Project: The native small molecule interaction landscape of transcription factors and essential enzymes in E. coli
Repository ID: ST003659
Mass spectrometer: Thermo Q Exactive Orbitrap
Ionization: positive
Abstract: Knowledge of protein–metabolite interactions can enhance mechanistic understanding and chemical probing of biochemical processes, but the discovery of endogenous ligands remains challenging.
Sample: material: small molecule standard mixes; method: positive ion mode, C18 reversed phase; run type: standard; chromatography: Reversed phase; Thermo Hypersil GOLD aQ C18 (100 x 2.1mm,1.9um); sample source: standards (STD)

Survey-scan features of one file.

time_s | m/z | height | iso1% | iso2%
10 | 375.839 | 2.3e4 | - | -
10 | 250.927 | 2.1e4 | - | -
11 | 408.788 | 2.2e5 | - | -
11 | 244.867 | 2.2e5 | - | -
11 | 201.865 | 2.0e5 | - | -
11 | 172.862 | 2.0e5 | - | -
11 | 254.844 | 1.9e5 | - | -
11 | 286.870 | 1.9e5 | - | -
11 | 481.725 | 1.4e5 | - | -
11 | 295.928 | 1.2e5 | - | -
11 | 467.747 | 1.1e5 | 33 | -
11 | 268.904 | 1.1e5 | - | -
11 | 377.806 | 9.3e4 | - | -
11 | 235.870 | 9.0e4 | - | -
11 | 205.016 | 8.3e4 | - | -
11 | 464.723 | 8.0e4 | - | -
11 | 495.741 | 7.9e4 | - | -
11 | 268.869 | 7.8e4 | - | -
11 | 250.894 | 7.7e4 | - | -
11 | 496.713 | 7.3e4 | - | -
11 | 326.848 | 7.3e4 | - | -
11 | 450.777 | 7.2e4 | - | -
11 | 330.793 | 7.1e4 | - | -
11 | 480.767 | 7.0e4 | - | -
11 | 418.811 | 6.8e4 | - | -
11 | 350.881 | 6.7e4 | - | -
11 | 363.827 | 6.7e4 | - | -
11 | 440.822 | 6.4e4 | - | -
11 | 215.902 | 6.3e4 | - | -
11 | 256.841 | 6.3e4 | - | -
11 | 347.816 | 6.0e4 | - | -
11 | 306.920 | 5.8e4 | - | -
11 | 222.899 | 5.8e4 | - | -
11 | 236.948 | 5.6e4 | - | -
11 | 266.974 | 5.3e4 | - | -
11 | 230.868 | 5.2e4 | - | -
11 | 173.870 | 4.8e4 | - | -
11 | 394.808 | 4.7e4 | - | -
11 | 234.883 | 4.7e4 | - | -
11 | 276.893 | 4.5e4 | - | -
11 | 291.897 | 4.4e4 | - | -
11 | 306.842 | 4.3e4 | - | -
11 | 451.776 | 4.3e4 | - | -
11 | 425.864 | 4.2e4 | - | -
11 | 189.876 | 4.2e4 | - | -
11 | 161.870 | 4.2e4 | - | -
11 | 512.752 | 4.0e4 | - | -
11 | 261.881 | 4.0e4 | - | -
11 | 333.839 | 3.9e4 | - | -
11 | 552.697 | 3.8e4 | - | -
11 | 355.871 | 3.8e4 | - | -
11 | 194.904 | 3.7e4 | - | -
11 | 509.720 | 3.4e4 | - | -
11 | 378.814 | 3.4e4 | - | -
11 | 369.209 | 3.3e4 | - | -
11 | 320.809 | 3.2e4 | - | -
11 | 156.979 | 3.0e4 | - | -
11 | 465.752 | 2.9e4 | - | -
11 | 214.894 | 2.9e4 | - | -
11 | 232.923 | 2.8e4 | - | -
11 | 502.754 | 2.8e4 | - | -
11 | 335.795 | 2.8e4 | - | -
11 | 177.885 | 2.7e4 | - | -
11 | 210.936 | 2.6e4 | - | -
11 | 188.906 | 2.6e4 | - | -
11 | 221.884 | 2.5e4 | - | -
11 | 241.909 | 2.5e4 | - | -
11 | 441.780 | 2.4e4 | - | -
11 | 470.737 | 2.4e4 | - | -
11 | 198.928 | 2.4e4 | - | -
11 | 199.891 | 2.4e4 | - | -
11 | 259.901 | 2.4e4 | - | -
11 | 202.580 | 2.2e4 | - | -
11 | 185.871 | 2.2e4 | - | -
11 | 443.264 | 2.1e4 | - | -
11 | 194.961 | 2.1e4 | - | -
11 | 231.032 | 2.0e4 | - | -
12 | 222.932 | 1.6e5 | - | -
12 | 202.873 | 1.6e5 | - | -
12 | 162.969 | 1.5e5 | - | -
12 | 314.855 | 1.5e5 | - | -
12 | 206.888 | 1.3e5 | - | -
12 | 400.801 | 1.3e5 | - | -
12 | 350.852 | 1.2e5 | - | -
12 | 220.884 | 1.1e5 | - | -
12 | 219.876 | 1.1e5 | - | -
12 | 424.777 | 1.1e5 | - | -
12 | 286.879 | 1.1e5 | - | -
12 | 203.881 | 9.1e4 | 23 | -
12 | 179.000 | 7.8e4 | - | -
12 | 324.931 | 6.9e4 | - | -
12 | 240.909 | 6.6e4 | - | -
12 | 468.817 | 6.4e4 | - | -
12 | 384.819 | 6.3e4 | - | -
12 | 288.867 | 5.7e4 | - | -
12 | 188.877 | 5.4e4 | - | -
12 | 348.803 | 5.3e4 | - | -
12 | 469.775 | 5.1e4 | - | -
12 | 270.859 | 4.3e4 | - | -
12 | 398.806 | 4.1e4 | - | -
12 | 364.835 | 4.1e4 | - | -
12 | 256.907 | 4.0e4 | - | -
12 | 350.819 | 3.9e4 | - | -
12 | 203.000 | 3.7e4 | - | -
12 | 189.865 | 3.5e4 | - | -
12 | 285.882 | 3.5e4 | - | -
12 | 302.798 | 3.4e4 | - | -
12 | 296.845 | 3.4e4 | - | -
12 | 195.949 | 3.1e4 | - | -
12 | 491.209 | 3.0e4 | - | -
12 | 235.881 | 3.0e4 | - | -
12 | 442.743 | 2.9e4 | - | -
12 | 414.780 | 2.7e4 | - | -
12 | 306.883 | 2.6e4 | - | -
12 | 412.849 | 2.5e4 | - | -
12 | 340.799 | 2.5e4 | - | -
12 | 257.888 | 2.4e4 | - | -
12 | 380.829 | 2.3e4 | - | -
12 | 240.891 | 2.2e4 | - | -
13 | 266.938 | 1.4e5 | - | -
13 | 276.910 | 9.8e4 | - | -
13 | 263.866 | 5.4e4 | - | -
13 | 204.889 | 5.2e4 | - | -
13 | 290.889 | 5.2e4 | - | -
13 | 280.942 | 5.1e4 | - | -
13 | 209.883 | 5.1e4 | - | -
13 | 316.856 | 4.4e4 | - | -
13 | 354.769 | 4.2e4 | - | -
13 | 402.830 | 4.2e4 | - | -
13 | 465.780 | 4.2e4 | - | -
13 | 229.449 | 4.1e4 | - | -
13 | 388.886 | 4.1e4 | - | -
13 | 222.459 | 3.9e4 | - | -
13 | 158.958 | 3.7e4 | - | -
13 | 310.908 | 3.6e4 | - | -
13 | 366.864 | 3.5e4 | - | -
13 | 266.926 | 3.5e4 | - | -
13 | 436.820 | 3.4e4 | - | -
13 | 215.452 | 3.3e4 | - | -
13 | 399.804 | 3.3e4 | - | -
13 | 233.011 | 3.2e4 | - | -
13 | 244.885 | 3.2e4 | - | -
13 | 303.904 | 3.1e4 | - | -
13 | 214.874 | 2.8e4 | - | -
13 | 250.858 | 2.7e4 | - | -
13 | 256.888 | 2.7e4 | - | -
13 | 247.026 | 2.6e4 | - | -
13 | 245.011 | 2.5e4 | - | -
13 | 180.942 | 2.5e4 | - | -
13 | 216.889 | 2.4e4 | - | -
13 | 382.907 | 2.2e4 | - | -
13 | 412.827 | 2.2e4 | - | -
13 | 174.969 | 2.0e4 | - | -
14 | 196.920 | 1.3e5 | - | -
14 | 354.848 | 6.9e4 | - | -
14 | 290.926 | 5.0e4 | - | -
14 | 312.889 | 3.8e4 | - | -
14 | 188.959 | 3.1e4 | - | -
14 | 177.967 | 2.3e4 | - | -
14 | 200.851 | 2.3e4 | - | -
14 | 364.798 | 2.2e4 | - | -
14 | 239.947 | 2.2e4 | - | -
14 | 220.975 | 2.0e4 | - | -
15 | 284.894 | 1.9e5 | - | -
15 | 230.995 | 4.8e4 | - | -
15 | 411.849 | 4.2e4 | - | -
15 | 225.931 | 4.2e4 | - | -
15 | 178.985 | 2.3e4 | - | -
15 | 300.202 | 2.2e4 | - | -
15 | 171.033 | 2.2e4 | - | -
16 | 244.860 | 2.1e4 | - | -
18 | 340.897 | 1.9e5 | - | -
19 | 268.934 | 1.0e5 | - | -
19 | 322.887 | 6.8e4 | - | -
19 | 285.279 | 2.1e4 | - | -
19 | 212.964 | 2.1e4 | - | -
19 | 239.931 | 2.0e4 | - | -
19 | 314.897 | 2.0e4 | - | -
19 | 328.901 | 1.7e4 | - | -
20 | 362.871 | 5.4e4 | - | -
20 | 408.825 | 4.4e4 | - | -
20 | 354.858 | 3.2e4 | - | -
20 | 246.902 | 3.0e4 | - | -
20 | 227.201 | 2.4e4 | - | -
20 | 160.013 | 2.0e4 | - | -
20 | 251.914 | 1.9e4 | - | -
20 | 440.844 | 1.9e4 | - | -
21 | 243.232 | 1.9e4 | - | -
21 | 201.060 | 1.8e4 | - | -
22 | 312.901 | 2.9e4 | - | -
22 | 161.010 | 2.2e4 | - | -
22 | 172.033 | 2.1e4 | - | -
22 | 188.925 | 1.9e4 | - | -
22 | 167.107 | 1.8e4 | - | -
23 | 315.913 | 2.8e4 | - | -
23 | 311.313 | 2.6e4 | - | -
23 | 178.971 | 1.9e4 | - | -
24 | 214.931 | 8.3e4 | - | -
24 | 194.966 | 3.0e4 | - | -
24 | 169.046 | 2.6e4 | - | -
